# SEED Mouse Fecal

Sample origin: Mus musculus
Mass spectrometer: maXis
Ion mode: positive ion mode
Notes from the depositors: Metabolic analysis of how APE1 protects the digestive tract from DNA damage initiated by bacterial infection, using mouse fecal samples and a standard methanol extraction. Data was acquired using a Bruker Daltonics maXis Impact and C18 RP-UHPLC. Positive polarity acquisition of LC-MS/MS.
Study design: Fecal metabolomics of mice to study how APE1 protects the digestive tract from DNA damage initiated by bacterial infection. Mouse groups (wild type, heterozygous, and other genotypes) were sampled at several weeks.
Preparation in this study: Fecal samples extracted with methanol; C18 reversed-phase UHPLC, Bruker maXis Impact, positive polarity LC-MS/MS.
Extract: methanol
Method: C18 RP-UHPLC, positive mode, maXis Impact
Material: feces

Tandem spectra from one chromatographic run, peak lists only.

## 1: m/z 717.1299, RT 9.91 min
717.127: 100
117.089: 3
123.039: 2
715.443: 2
329.149: 2
175.129: 2
137.054: 2
714.208: 2
714.456: 2
133.084: 2

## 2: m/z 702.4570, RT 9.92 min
702.452: 100
117.089: 4
123.039: 4
197.074: 3
137.055: 3
175.129: 3
181.080: 3
133.084: 2
195.093: 2
329.149: 2

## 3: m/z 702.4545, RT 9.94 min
702.451: 100
197.073: 3
123.038: 3
137.055: 2
255.114: 2
329.148: 2
117.087: 2
447.282: 2
133.083: 2
175.129: 2

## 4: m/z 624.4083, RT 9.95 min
622.012: 100
624.404: 12
539.991: 11
477.979: 4
558.003: 4
393.960: 2
475.979: 2
455.976: 2
415.961: 1
540.994: 1

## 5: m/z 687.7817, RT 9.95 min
687.776: 100
123.039: 6
117.088: 4
685.555: 4
329.149: 4
197.074: 4
175.128: 3
685.518: 3
685.423: 3
209.073: 3

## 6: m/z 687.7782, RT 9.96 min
687.775: 100
123.038: 4
685.552: 3
117.088: 3
181.079: 3
329.148: 3
255.113: 3
685.416: 2
505.319: 2
137.053: 2

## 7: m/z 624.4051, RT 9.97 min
622.010: 100
624.403: 18
539.991: 11
477.977: 5
558.001: 4
393.958: 2
455.975: 2
475.978: 2
415.962: 2
413.965: 2

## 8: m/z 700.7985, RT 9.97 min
697.442: 100
117.088: 88
123.038: 86
137.054: 70
197.072: 67
697.109: 64
490.297: 59
447.279: 55
237.104: 52
697.781: 48

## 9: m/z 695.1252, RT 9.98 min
117.089: 100
175.129: 90
432.258: 81
123.038: 77
447.282: 70
197.074: 69
693.426: 62
461.278: 60
490.291: 54
438.276: 52

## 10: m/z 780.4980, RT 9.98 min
780.496: 100
123.038: 2
197.073: 2
175.130: 2
133.082: 2
193.080: 2
403.182: 2
89.058: 2
117.087: 1
233.170: 1

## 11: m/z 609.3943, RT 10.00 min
609.393: 100
123.038: 4
389.240: 4
197.072: 3
447.279: 3
255.113: 3
137.053: 3
117.088: 3
209.072: 2
563.358: 2

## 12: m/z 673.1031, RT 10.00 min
673.098: 100
671.415: 10
123.039: 5
137.053: 3
175.128: 3
671.533: 3
255.115: 3
329.147: 3
195.093: 3
389.238: 2
